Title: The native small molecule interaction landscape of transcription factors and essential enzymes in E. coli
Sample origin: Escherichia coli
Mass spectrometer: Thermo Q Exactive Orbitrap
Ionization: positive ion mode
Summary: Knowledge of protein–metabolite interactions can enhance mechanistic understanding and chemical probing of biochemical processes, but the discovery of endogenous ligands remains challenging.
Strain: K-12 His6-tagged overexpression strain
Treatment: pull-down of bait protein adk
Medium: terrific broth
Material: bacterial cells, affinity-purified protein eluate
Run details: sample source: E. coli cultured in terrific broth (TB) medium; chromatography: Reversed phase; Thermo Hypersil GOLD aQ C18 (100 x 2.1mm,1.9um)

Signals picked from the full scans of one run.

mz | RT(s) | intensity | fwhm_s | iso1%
487.392 | 504 | 3.5e5 | 15 | -
1352.891 | 504 | 2.5e5 | 5 | -
1000.682 | 505 | 4.7e6 | 6 | 53
956.656 | 505 | 4.1e6 | 6 | 65
1016.677 | 505 | 2.6e6 | 6 | 53
1060.702 | 505 | 2.3e6 | 6 | 57
972.651 | 505 | 2.3e6 | 6 | 57
1221.843 | 505 | 8.5e5 | 7 | 117
1178.820 | 505 | 8.4e5 | 7 | 36
1134.794 | 505 | 7.9e5 | 7 | 36
298.346 | 505 | 4.6e5 | 22 | -
1353.920 | 505 | 3.8e5 | 5 | 98
677.536 | 505 | 1.5e5 | 9 | -
1090.770 | 506 | 4.5e5 | 7 | 56
850.623 | 508 | 1.7e6 | 6 | 45
970.672 | 508 | 8.0e5 | 6 | -
894.649 | 508 | 6.8e5 | 5 | -
910.644 | 508 | 5.5e5 | 6 | -
1058.724 | 508 | 4.8e5 | 5 | -
986.666 | 508 | 4.4e5 | 6 | 50
1030.692 | 508 | 4.3e5 | 6 | -
1146.775 | 508 | 3.4e5 | 5 | -
1074.719 | 508 | 3.2e5 | 9 | 90
882.620 | 508 | 2.3e5 | 6 | -
487.405 | 508 | 2.3e5 | 15 | -
118.161 | 508 | 1.7e5 | 9 | -
806.596 | 509 | 3.3e6 | 6 | 41
866.618 | 509 | 9.8e5 | 6 | 78
1014.698 | 509 | 7.0e5 | 5 | -
926.645 | 509 | 4.6e5 | 5 | -
118.151 | 509 | 4.1e5 | 11 | -
1118.744 | 509 | 3.8e5 | 5 | -
1235.856 | 509 | 3.0e5 | 5 | -
1103.780 | 509 | 2.8e5 | 6 | -
762.570 | 510 | 5.3e6 | 5 | 51
778.565 | 510 | 3.5e6 | 6 | 37
822.591 | 510 | 1.9e6 | 6 | 63
655.379 | 510 | 9.6e5 | 3 | -
727.458 | 510 | 3.3e5 | 5 | -
504.391 | 510 | 2.6e5 | 8 | -
718.544 | 511 | 7.5e6 | 5 | 43
734.539 | 511 | 4.6e6 | 5 | 45
639.406 | 511 | 5.4e5 | 5 | -
704.528 | 511 | 4.9e5 | 6 | -
232.086 | 511 | 2.6e5 | 57 | -
674.518 | 512 | 7.1e6 | 6 | 40
690.513 | 512 | 4.4e6 | 6 | 39
660.503 | 512 | 6.4e5 | 5 | -
616.476 | 512 | 5.0e5 | 7 | -
595.380 | 512 | 4.2e5 | 7 | -
630.492 | 513 | 5.6e6 | 6 | 29
646.487 | 513 | 3.3e6 | 6 | 36
602.461 | 513 | 1.7e6 | 6 | 37
611.354 | 513 | 5.0e5 | 7 | -
507.328 | 513 | 4.3e5 | 6 | -
586.466 | 515 | 1.6e6 | 6 | 40
223.254 | 515 | 9.8e5 | 21 | -
558.435 | 515 | 7.3e5 | 5 | -
532.421 | 515 | 3.8e5 | 17 | -
121.130 | 515 | 2.4e5 | 21 | -
240.222 | 515 | 1.9e5 | 20 | -
301.214 | 516 | 1.1e6 | 26 | -
450.320 | 516 | 3.3e5 | 16 | -
317.209 | 517 | 9.4e5 | 42 | -
516.315 | 517 | 5.2e5 | 41 | -
117.986 | 517 | 2.9e5 | 24 | -
118.157 | 518 | 1.8e6 | 6 | -
118.090 | 518 | 1.2e6 | 6 | -
285.289 | 519 | 2.9e6 | 8 | -
732.560 | 520 | 3.7e5 | 7 | -
172.132 | 520 | 3.0e5 | 34 | -
748.554 | 520 | 3.0e5 | 9 | -
118.088 | 521 | 1.9e6 | 12 | -
688.534 | 521 | 4.2e5 | 8 | -
776.587 | 521 | 2.8e5 | 7 | -
118.020 | 521 | 2.6e5 | 13 | -
333.204 | 523 | 5.8e5 | 36 | -
283.173 | 523 | 4.0e5 | 42 | -
285.172 | 523 | 3.4e5 | 21 | -
164.143 | 523 | 2.5e5 | 9 | -
118.083 | 524 | 2.4e5 | 9 | -
118.156 | 525 | 1.9e6 | 8 | -
240.222 | 526 | 2.8e5 | 8 | -
421.272 | 527 | 2.9e5 | 52 | -
235.144 | 530 | 9.6e5 | 16 | -
321.183 | 530 | 3.5e5 | 21 | -
487.392 | 530 | 3.2e5 | 15 | -
530.442 | 530 | 3.1e5 | 22 | -
118.089 | 531 | 1.8e6 | 8 | -
235.335 | 531 | 1.3e6 | 7 | -
503.386 | 531 | 7.8e5 | 14 | -
738.424 | 532 | 1.9e7 | 5 | 41
754.419 | 532 | 1.9e7 | 5 | 38
118.157 | 532 | 2.0e6 | 12 | -
120.132 | 532 | 2.0e5 | 9 | -
235.332 | 533 | 1.4e6 | 38 | -
632.393 | 534 | 6.1e5 | 5 | -
504.391 | 535 | 3.1e5 | 19 | -
156.078 | 537 | 1.7e6 | 6 | -
150.127 | 537 | 1.1e6 | 32 | -
